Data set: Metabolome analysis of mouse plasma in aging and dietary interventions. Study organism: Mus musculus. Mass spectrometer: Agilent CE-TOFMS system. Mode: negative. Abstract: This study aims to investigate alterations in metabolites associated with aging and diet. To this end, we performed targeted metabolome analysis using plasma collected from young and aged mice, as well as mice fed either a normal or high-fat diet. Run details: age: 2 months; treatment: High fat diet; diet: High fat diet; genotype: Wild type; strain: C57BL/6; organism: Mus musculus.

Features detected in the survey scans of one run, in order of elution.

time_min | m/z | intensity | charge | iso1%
5.19 | 121.143 | 3.0e3 | - | -
5.19 | 121.457 | 2.0e3 | - | -
5.20 | 118.933 | 1.8e3 | - | -
5.20 | 61.865 | 1.4e3 | - | -
5.22 | 59.950 | 7.9e3 | - | -
5.22 | 61.336 | 2.2e3 | - | -
5.22 | 121.894 | 1.4e3 | - | -
5.22 | 62.113 | 1.4e3 | - | -
5.23 | 150.048 | 1.6e3 | - | -
5.24 | 120.280 | 5.9e3 | - | -
5.24 | 123.989 | 2.4e3 | - | -
5.24 | 682.023 | 1.9e3 | - | -
5.24 | 61.682 | 1.6e3 | - | -
5.25 | 120.933 | 2.6e3 | - | -
5.25 | 121.489 | 2.0e3 | - | -
5.25 | 61.774 | 1.5e3 | - | -
5.26 | 60.736 | 3.2e3 | - | -
5.26 | 118.565 | 1.9e3 | - | -
5.27 | 120.173 | 8.1e3 | - | -
5.27 | 118.034 | 2.3e3 | - | -
5.27 | 134.047 | 2.1e3 | - | -
5.28 | 119.924 | 7.7e3 | - | -
5.28 | 60.184 | 7.0e3 | - | -
5.28 | 121.387 | 2.2e3 | - | -
5.28 | 118.882 | 1.9e3 | - | -
5.28 | 91.035 | 1.6e3 | - | -
5.28 | 77.022 | 1.5e3 | - | -
5.29 | 119.860 | 9.0e3 | - | -
5.30 | 121.522 | 1.8e3 | - | -
5.30 | 61.737 | 1.5e3 | - | -
5.32 | 58.811 | 4.3e3 | - | -
5.33 | 60.609 | 3.5e3 | - | -
5.33 | 121.220 | 2.4e3 | - | -
5.34 | 92.196 | 3.6e3 | - | -
5.34 | 60.885 | 2.9e3 | - | -
5.34 | 134.044 | 2.4e3 | - | -
5.34 | 92.571 | 1.5e3 | - | -
5.35 | 58.776 | 4.7e3 | - | -
5.35 | 120.919 | 2.8e3 | - | -
5.36 | 121.951 | 1.5e3 | - | -
5.36 | 144.991 | 1.4e3 | - | -
5.37 | 61.167 | 2.4e3 | - | -
5.37 | 118.818 | 1.7e3 | - | -
5.37 | 194.989 | 1.6e3 | - | -
5.38 | 62.049 | 2.3e3 | - | -
5.39 | 120.670 | 3.8e3 | - | -
5.41 | 106.021 | 2.1e3 | - | -
5.41 | 121.817 | 1.5e3 | - | -
5.43 | 60.184 | 6.9e3 | - | -
5.43 | 118.685 | 1.9e3 | - | -
5.43 | 61.701 | 1.6e3 | - | -
5.43 | 61.728 | 1.6e3 | - | -
5.44 | 121.335 | 2.2e3 | - | -
5.44 | 122.176 | 1.4e3 | - | -
5.45 | 92.403 | 2.1e3 | - | -
5.46 | 92.470 | 1.8e3 | - | -
5.46 | 118.641 | 1.8e3 | - | -
5.47 | 60.631 | 3.6e3 | - | -
5.47 | 121.470 | 2.1e3 | - | -
5.47 | 122.190 | 1.4e3 | - | -
5.48 | 58.642 | 4.0e3 | - | -
5.48 | 61.801 | 1.5e3 | - | -
5.49 | 73.031 | 1.6e3 | - | -
5.49 | 683.011 | 1.5e3 | - | -
5.51 | 194.983 | 1.5e3 | - | -
5.52 | 120.676 | 3.5e3 | - | -
5.52 | 61.158 | 2.5e3 | - | -
5.52 | 61.737 | 1.5e3 | - | -
5.53 | 120.523 | 4.3e3 | - | -
5.53 | 61.627 | 1.7e3 | - | -
5.54 | 121.714 | 1.6e3 | - | -
5.55 | 120.190 | 7.9e3 | - | -
5.56 | 119.968 | 7.3e3 | - | -
5.56 | 58.860 | 4.3e3 | - | -
5.56 | 60.582 | 3.5e3 | - | -
5.56 | 118.939 | 1.9e3 | - | -
5.56 | 121.586 | 1.7e3 | - | -
5.56 | 117.959 | 1.7e3 | - | -
5.57 | 118.970 | 2.0e3 | - | -
5.59 | 60.202 | 6.9e3 | - | -
5.59 | 58.731 | 4.5e3 | - | -
5.59 | 60.963 | 2.7e3 | - | -
5.61 | 60.663 | 3.4e3 | - | -
5.61 | 121.496 | 1.9e3 | - | -
5.62 | 61.135 | 2.7e3 | - | -
5.63 | 60.184 | 6.8e3 | - | -
5.63 | 60.799 | 3.0e3 | - | -
5.63 | 120.945 | 2.9e3 | - | -
5.63 | 121.855 | 1.6e3 | - | -
5.64 | 120.497 | 4.4e3 | - | -
5.64 | 91.034 | 1.6e3 | - | -
5.65 | 121.233 | 2.4e3 | - | -
5.66 | 60.355 | 4.9e3 | - | -
5.66 | 58.856 | 4.2e3 | - | -
5.66 | 61.764 | 1.5e3 | - | -
5.67 | 60.572 | 4.0e3 | - | -
5.67 | 58.516 | 2.7e3 | - | -
5.67 | 134.047 | 2.0e3 | - | -
5.67 | 121.829 | 1.5e3 | - | -
5.67 | 96.973 | 1.4e3 | - | -
5.67 | 294.988 | 1.4e3 | - | -
5.68 | 120.268 | 6.2e3 | - | -
5.68 | 120.600 | 3.9e3 | - | -
5.69 | 118.856 | 1.8e3 | - | -
5.71 | 120.638 | 3.7e3 | - | -
5.72 | 60.256 | 5.8e3 | - | -
5.73 | 92.537 | 1.6e3 | - | -
5.74 | 121.765 | 1.8e3 | - | -
5.76 | 60.166 | 7.2e3 | - | -
5.76 | 92.459 | 1.9e3 | - | -
5.76 | 118.970 | 1.9e3 | - | -
5.77 | 120.810 | 3.1e3 | - | -
5.77 | 121.874 | 1.4e3 | - | -
5.78 | 134.043 | 2.5e3 | - | -
5.78 | 118.843 | 1.7e3 | - | -
5.81 | 58.722 | 4.4e3 | - | -
5.81 | 118.350 | 2.2e3 | - | -
5.82 | 92.132 | 8.1e3 | - | -
5.82 | 60.238 | 6.2e3 | - | -
5.84 | 124.040 | 2.2e3 | - | -
5.85 | 120.172 | 7.9e3 | - | -
5.85 | 60.202 | 6.5e3 | - | -
5.86 | 58.937 | 4.8e3 | - | -
5.86 | 61.190 | 2.5e3 | - | -
5.86 | 121.470 | 2.0e3 | - | -
5.87 | 118.122 | 2.1e3 | - | -
5.87 | 61.636 | 1.6e3 | - | -
5.88 | 60.708 | 3.2e3 | - | -
5.88 | 61.691 | 1.6e3 | - | -
5.90 | 119.847 | 8.8e3 | - | -
5.90 | 120.485 | 4.3e3 | - | -
5.90 | 60.636 | 3.6e3 | - | -
5.90 | 118.097 | 2.1e3 | - | -
5.90 | 62.089 | 1.4e3 | - | -
5.92 | 121.534 | 1.8e3 | - | -
5.93 | 121.765 | 1.5e3 | - | -
5.94 | 60.509 | 4.1e3 | - | -
5.94 | 120.613 | 3.6e3 | - | -
5.94 | 144.995 | 1.5e3 | - | -
5.94 | 77.023 | 1.4e3 | - | -
5.97 | 682.024 | 1.8e3 | - | -
5.98 | 60.654 | 3.5e3 | - | -
5.98 | 61.199 | 2.6e3 | - | -
5.98 | 61.162 | 2.6e3 | - | -
5.98 | 61.408 | 1.9e3 | - | -
6.00 | 60.446 | 4.5e3 | - | -
6.00 | 58.856 | 4.3e3 | - | -
6.00 | 60.726 | 3.3e3 | - | -
6.00 | 121.175 | 2.7e3 | - | -
6.00 | 96.973 | 1.5e3 | - | -
6.01 | 60.121 | 8.7e3 | - | -
6.02 | 60.926 | 2.7e3 | - | -
6.02 | 121.958 | 1.4e3 | - | -
6.03 | 119.974 | 7.2e3 | - | -
6.04 | 92.129 | 7.0e3 | - | -
6.04 | 121.675 | 1.8e3 | - | -
6.04 | 61.627 | 1.7e3 | - | -
6.04 | 150.048 | 1.6e3 | - | -
6.04 | 92.515 | 1.6e3 | - | -
6.04 | 61.746 | 1.5e3 | - | -
6.05 | 92.196 | 4.3e3 | - | -
6.05 | 92.537 | 1.5e3 | - | -
6.06 | 58.669 | 4.3e3 | - | -
6.07 | 61.952 | 1.4e3 | - | -
6.08 | 92.162 | 4.7e3 | - | -
6.08 | 58.972 | 4.3e3 | - | -
6.08 | 124.036 | 2.3e3 | - | -
6.10 | 120.172 | 7.9e3 | - | -
6.10 | 60.184 | 6.9e3 | - | -
6.10 | 58.874 | 4.3e3 | - | -
6.10 | 122.112 | 1.4e3 | - | -
6.11 | 118.927 | 2.1e3 | - | -
6.13 | 60.917 | 2.7e3 | - | -
6.14 | 96.969 | 1.4e3 | - | -
6.16 | 60.251 | 6.0e3 | - | -
6.16 | 121.361 | 2.1e3 | - | -
6.16 | 118.691 | 1.8e3 | - | -
6.17 | 120.293 | 5.7e3 | - | -
6.17 | 61.290 | 2.1e3 | - | -
6.17 | 106.025 | 1.6e3 | - | -
6.17 | 61.755 | 1.6e3 | - | -
6.17 | 121.842 | 1.6e3 | - | -
6.18 | 124.031 | 2.2e3 | - | -
6.20 | 61.737 | 1.5e3 | - | -
6.22 | 92.130 | 7.4e3 | - | -
6.22 | 60.568 | 3.8e3 | - | -
6.23 | 194.983 | 1.8e3 | - | -
6.23 | 61.824 | 1.5e3 | - | -
6.24 | 60.184 | 7.1e3 | - | -
6.24 | 61.090 | 3.2e3 | - | -
6.24 | 118.793 | 1.9e3 | - | -
6.24 | 62.153 | 1.4e3 | - | -
6.25 | 60.464 | 4.1e3 | - | -
6.27 | 60.301 | 5.4e3 | - | -
6.27 | 58.784 | 4.3e3 | - | -
6.27 | 118.003 | 1.8e3 | - | -
6.28 | 92.380 | 2.2e3 | - | -
6.30 | 124.036 | 2.4e3 | - | -
6.31 | 121.367 | 2.0e3 | - | -
6.31 | 123.993 | 1.9e3 | - | -
